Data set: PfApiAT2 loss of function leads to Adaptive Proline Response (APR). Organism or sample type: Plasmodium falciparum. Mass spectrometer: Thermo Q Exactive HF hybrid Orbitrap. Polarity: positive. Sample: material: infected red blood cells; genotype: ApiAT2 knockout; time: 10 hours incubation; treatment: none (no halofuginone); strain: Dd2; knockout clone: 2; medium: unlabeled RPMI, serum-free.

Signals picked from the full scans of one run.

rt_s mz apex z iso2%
564 279.154 3.6e5 - -
564 309.178 3.6e5 - -
564 147.076 3.4e5 - -
564 542.068 2.8e5 - -
564 125.986 2.3e6 - -
564 182.058 6.1e5 - -
564 128.071 4.2e5 - -
564 214.100 3.5e5 - -
565 110.071 1.5e6 - -
565 115.087 1.1e6 - -
565 75.100 8.7e5 - -
565 70.065 6.7e5 - -
565 86.096 5.1e5 - -
565 187.218 2.8e5 - -
566 89.107 1.6e6 - -
566 102.128 1.8e6 - -
566 104.107 1.1e6 - -
566 86.096 9.2e5 - -
566 70.065 8.8e5 1 -
566 251.096 4.2e5 - -
566 124.059 3.6e5 - -
566 115.087 1.6e6 1 -
567 214.081 4.5e5 - -
567 215.088 3.1e5 - -
567 146.165 2.4e6 - -
568 130.086 1.7e6 - -
568 103.123 7.7e5 - -
568 214.079 4.5e5 - -
569 125.986 2.5e6 - -
569 102.128 1.9e6 - -
569 142.026 1.5e6 - -
569 84.960 7.9e5 - -
569 490.250 3.3e5 - -
569 186.213 4.6e5 - -
570 103.123 2.7e6 - -
570 70.065 5.5e5 - -
571 227.114 9.4e5 - -
571 84.081 2.2e6 - -
571 112.051 3.0e5 - -
571 110.071 2.7e6 1 -
572 145.133 3.5e5 - -
572 73.084 3.4e6 - -
572 178.059 2.9e6 1 -
572 417.197 2.5e6 1 -
572 125.986 2.4e6 - -
572 255.145 2.1e6 1 -
572 148.110 1.1e6 - -
572 231.065 8.9e5 - -
572 194.033 8.0e5 - -
572 186.230 4.5e5 - -
572 277.127 3.7e5 - -
572 439.180 3.3e5 - -
572 163.144 3.2e5 - -
572 308.064 3.1e5 - -
572 157.074 3.1e5 - -
572 173.060 2.9e5 - -
572 279.154 2.9e5 - -
573 104.107 9.5e5 - -
573 102.092 3.4e5 - -
573 118.087 2.9e6 - -
573 129.102 3.4e6 - -
573 347.121 1.6e6 - -
573 191.077 9.8e5 - -
573 101.108 3.4e5 - -
573 310.169 1.3e6 1 -
573 131.083 2.9e5 - -
574 214.100 5.0e5 - -
574 268.163 4.7e5 - -
574 85.084 3.5e5 - -
574 130.090 3.4e5 - -
574 215.089 3.3e5 - -
574 185.069 2.8e5 - -
574 242.090 2.7e5 - -
574 204.134 6.7e5 - -
574 291.155 3.0e5 - -
575 84.081 3.0e6 - -
575 246.181 2.9e6 1 -
575 226.116 5.9e5 - -
576 70.065 3.4e5 - -
577 118.086 2.8e6 - -
577 384.187 2.0e6 1 -
577 235.080 1.9e6 1 -
577 251.054 6.4e5 - -
578 186.230 3.9e5 - -
578 110.072 8.7e5 - -
579 102.128 1.8e6 - -
579 319.072 5.4e5 - -
579 203.150 7.5e5 1 -
579 186.230 4.7e5 - -
579 124.087 8.6e5 - -
580 124.087 7.9e5 - -
580 203.139 5.3e5 - -
580 143.997 5.2e5 - -
580 186.213 4.3e5 - -
581 84.960 7.3e5 - -
581 118.086 2.8e6 - -
581 214.100 6.0e5 - -
581 186.230 4.2e5 - -
581 125.986 1.6e6 - -
581 104.107 7.4e5 - -
582 298.150 7.7e5 1 -
582 124.087 7.6e5 - -
582 141.066 3.6e5 - -
583 146.165 2.5e6 - -
583 118.065 7.4e5 - -
584 89.107 2.0e6 - -
584 102.128 1.7e6 - -
584 187.218 2.9e5 - -
584 118.086 2.7e6 - -
585 186.230 4.4e5 - -
585 285.144 2.8e5 1 -
585 107.070 4.3e5 1 -
585 89.107 1.8e6 - -
585 89.060 2.7e5 - -
585 125.986 1.7e6 - -
585 142.026 9.0e5 - -
585 70.065 3.0e5 - -
586 102.128 1.5e6 - -
586 234.145 6.2e5 - -
586 186.214 5.0e5 - -
586 214.079 4.4e5 - -
587 146.165 2.8e6 - -
587 118.086 2.4e6 - -
587 102.128 1.7e6 - -
587 124.087 8.4e5 - -
587 125.986 1.7e6 - -
587 118.065 8.1e5 - -
588 186.213 5.0e5 - -
589 174.160 1.7e6 - -
589 84.960 7.4e5 - -
589 102.128 1.6e6 - -
589 142.026 8.7e5 - -
590 302.152 3.0e5 2 -
590 145.051 3.5e5 - -
590 125.986 1.5e6 - -
590 355.172 3.4e5 - -
592 118.087 1.7e6 - -
592 125.986 1.5e6 - -
592 408.130 4.2e5 - -
592 161.128 1.8e6 1 -
593 104.107 6.1e5 - -
593 118.065 8.6e5 - -
593 251.629 4.7e5 - -
593 133.059 4.6e5 - -
593 174.160 3.2e6 1 -
593 142.026 7.9e5 - -
593 123.069 4.3e5 - -
594 72.081 1.6e6 - -
594 157.133 3.1e5 - -
595 156.149 3.2e5 - -
596 102.128 1.8e6 - -
596 125.986 1.5e6 - -
596 219.134 1.4e6 1 -
596 124.087 7.9e5 - -
596 186.230 4.9e5 - -
596 262.140 1.6e6 1 -
596 189.173 5.5e5 - -
596 376.255 4.9e5 - -
597 124.087 9.1e5 - -
597 204.147 2.8e5 - -
597 198.185 2.9e6 - -
597 125.986 1.7e6 - -
597 118.087 1.7e6 - -
597 102.128 1.6e6 - -
597 262.645 1.4e6 1 -
597 239.139 9.5e5 1 -
597 186.214 5.8e5 - -
597 524.283 4.0e5 1 -
597 188.167 3.7e5 - -
597 187.218 3.1e5 - -
598 72.081 2.3e6 - -
598 163.133 2.3e6 - -
598 263.147 3.1e5 2 -
599 118.086 1.8e6 - -
600 275.207 1.3e6 1 -
600 118.065 8.8e5 - -
600 182.985 7.9e5 - -
600 277.158 3.7e5 - -
600 212.121 3.2e5 - -
600 117.103 3.0e5 - -
600 242.175 2.8e5 3 -
601 72.081 2.4e6 - -
601 118.086 1.9e6 - -
601 171.149 1.6e6 1 -
601 144.982 8.1e5 1 47
601 362.758 8.2e5 2 -
601 259.134 4.2e5 - -
601 141.958 8.1e5 - -
601 517.262 4.5e5 1 -
602 89.107 5.5e5 - -
602 125.986 1.6e6 - -
602 124.087 8.2e5 - -
602 200.176 6.1e5 1 -
603 118.087 1.9e6 - -
603 144.982 8.6e5 - -
604 72.081 2.1e6 - -
604 186.214 5.0e5 - -
605 163.133 1.8e6 - -
605 446.260 4.4e5 1 -
605 124.087 7.7e5 - -
605 223.634 1.3e6 2 -
605 186.228 4.0e5 - -
606 241.154 3.4e6 1 1
606 89.107 5.1e5 - -
606 286.105 3.8e5 1 -
607 118.086 2.0e6 - -
607 104.107 4.5e5 - -
607 131.163 4.8e5 - -
607 214.080 4.1e5 - -
607 244.111 3.3e5 - -
608 118.086 2.1e6 - -
608 72.081 2.0e6 - -
608 102.128 1.6e6 - -
608 272.171 9.4e5 1 -
608 75.100 9.2e5 - -
608 136.589 5.1e5 - -
608 89.107 4.9e5 - -
608 186.213 4.5e5 - -
608 215.088 2.8e5 - -
609 124.087 6.9e5 - -
609 125.986 1.3e6 - -
609 102.128 1.5e6 - -
610 142.026 5.6e5 - -
610 324.212 9.3e5 - -
611 72.081 1.9e6 - -
612 102.128 1.6e6 - -
612 124.087 7.3e5 - -
612 186.213 4.9e5 - -
612 143.154 2.9e5 - -
612 257.197 5.8e5 1 -
613 102.128 1.6e6 - -
613 186.230 4.7e5 - -
613 72.081 1.6e6 - -
613 309.228 1.4e6 1 -
613 124.087 6.8e5 - -
613 215.618 6.4e5 2 -
614 118.065 8.2e5 - -
614 362.758 2.7e5 - -
615 75.100 6.2e5 - -
615 253.129 1.3e6 - -
616 72.081 1.5e6 - -
616 116.071 9.2e5 - -
616 102.128 1.5e6 - -
616 124.087 7.2e5 - -
617 147.113 6.7e5 1 -
617 282.121 3.3e5 - -
617 123.088 2.7e5 - -
617 122.587 2.2e6 - -
617 266.147 1.4e6 1 -
617 266.658 3.0e5 2 -
617 130.086 7.5e5 1 -
617 70.065 4.1e5 - -
618 186.213 4.6e5 - -
618 293.233 3.9e5 1 -
619 118.086 1.9e6 - -
619 72.081 1.3e6 - -
619 75.100 7.0e5 - -
619 124.087 6.2e5 - -
620 102.128 1.7e6 - -
621 118.065 8.5e5 - -
621 186.213 4.8e5 - -
621 72.081 1.2e6 - -
621 384.771 3.7e5 - -
622 102.128 1.6e6 - -
622 188.115 1.5e6 - -
623 118.086 2.0e6 - -
623 400.148 3.7e5 - -
623 375.223 5.1e5 - -
623 188.617 3.1e5 - -
623 399.144 2.1e6 - -
623 156.149 7.7e5 1 -
624 163.133 2.0e6 - -
624 216.096 2.8e5 - -
625 125.986 1.2e6 - -
625 124.087 6.5e5 - -
625 186.213 5.1e5 - -
625 143.997 4.2e5 - -
625 187.218 2.7e5 - -
626 186.228 3.9e5 - -
626 72.081 1.2e6 - -
626 116.071 8.9e5 - -
626 131.162 6.0e5 - -
626 259.249 3.6e5 1 -
627 118.086 2.1e6 1 -
627 176.147 5.0e5 - -
628 229.154 2.4e6 - -
628 72.081 1.2e6 - -
628 214.098 3.1e5 - -
629 186.214 4.9e5 - -
629 252.144 4.3e5 - -
629 230.158 2.9e5 - -
629 351.205 1.3e6 1 5
629 113.107 1.0e6 - -
630 102.128 1.6e6 - -
630 102.128 1.6e6 - -
630 236.079 4.6e5 1 8
631 75.100 6.9e5 - -
631 154.134 5.7e5 1 -
631 75.100 8.0e5 - -
631 220.105 3.9e5 1 -
632 124.087 6.9e5 - -
632 104.107 5.2e5 - -
632 186.230 4.9e5 - -
632 118.065 8.1e5 - -
632 186.214 4.7e5 - -
633 104.107 7.2e5 - -
633 278.207 4.1e5 - -
633 102.128 1.6e6 - -
634 125.986 1.3e6 - -
634 112.112 5.2e5 - -
634 187.218 2.6e5 - -
634 186.213 4.7e5 - -
634 186.215 4.4e5 - -
634 214.079 4.4e5 - -
634 384.771 4.1e5 2 -
634 248.197 3.7e5 1 -
634 72.081 1.3e6 - -
635 296.065 4.3e5 - -
635 215.088 3.4e5 - -
635 72.081 2.0e6 - -
636 118.086 1.4e6 - -
636 186.230 4.1e5 - -
636 104.107 2.0e6 - -
636 102.128 1.5e6 - -
636 84.960 6.0e5 - -
637 247.212 1.4e6 - -
637 214.080 4.3e5 - -
637 214.081 3.6e5 - -
638 233.197 5.4e5 - -
638 107.070 4.9e5 - -
638 258.121 3.3e5 - -
640 203.223 2.6e6 - -
640 148.165 4.2e5 - -
640 130.136 3.5e5 - -
640 168.147 2.7e6 1 -
640 248.090 5.7e5 - -
640 216.096 3.6e5 - -
640 230.117 6.3e5 - -
640 73.084 5.4e5 - -
640 204.226 2.8e5 - -
641 75.092 2.3e6 1 -
641 246.090 4.4e5 - -
641 146.367 4.3e5 - -
641 228.134 4.2e5 - -
641 130.142 3.3e6 - -
642 84.081 6.8e5 - -
642 415.241 3.4e5 - -
643 214.099 4.2e5 - -
643 70.065 2.8e5 - -
643 146.171 3.0e6 - -
643 186.230 5.7e5 - -
643 187.218 2.9e5 - -
643 129.144 2.6e5 - -
644 185.116 4.5e5 2 -
644 214.078 3.7e5 - -
644 186.228 4.7e5 - -
645 160.181 1.5e6 1 -
645 347.228 5.0e5 - -
646 186.215 3.4e5 - -
646 70.065 3.1e5 - -
646 203.186 6.4e5 - -
647 70.065 2.9e5 - -
647 619.687 4.8e5 - -
648 289.158 1.4e6 - -
648 186.229 4.1e5 - -
648 619.018 6.6e5 3 -
648 464.767 3.3e5 - -
649 163.133 1.9e6 - -
649 202.191 4.1e5 - -
649 186.214 5.2e5 - -
650 289.660 4.7e5 2 -
650 118.086 1.3e6 1 -
650 186.213 5.2e5 - -
650 171.113 3.0e5 - -
650 186.230 4.5e5 - -
650 70.065 3.1e5 - -
651 214.100 4.2e5 - -
651 215.088 3.1e5 - -
652 214.079 5.1e5 - -
653 186.215 4.2e5 - -
653 186.213 4.9e5 - -
654 112.112 3.4e6 - -
654 236.168 5.7e5 - -
654 163.133 2.0e6 - -
654 102.128 1.5e6 - -
654 118.086 1.3e6 - -
654 187.218 3.0e5 - -
656 214.079 4.1e5 - -
656 102.128 1.5e6 - -
657 70.065 3.0e5 - -
658 142.026 3.1e5 - -
658 118.086 1.3e6 - -
658 321.700 8.3e5 2 -
658 102.128 1.5e6 - -
659 186.213 5.3e5 - -
659 351.222 2.9e5 - -
660 293.189 2.3e6 2 -
660 123.595 8.0e5 - -
661 196.169 1.9e6 - -
661 125.986 1.3e6 - -
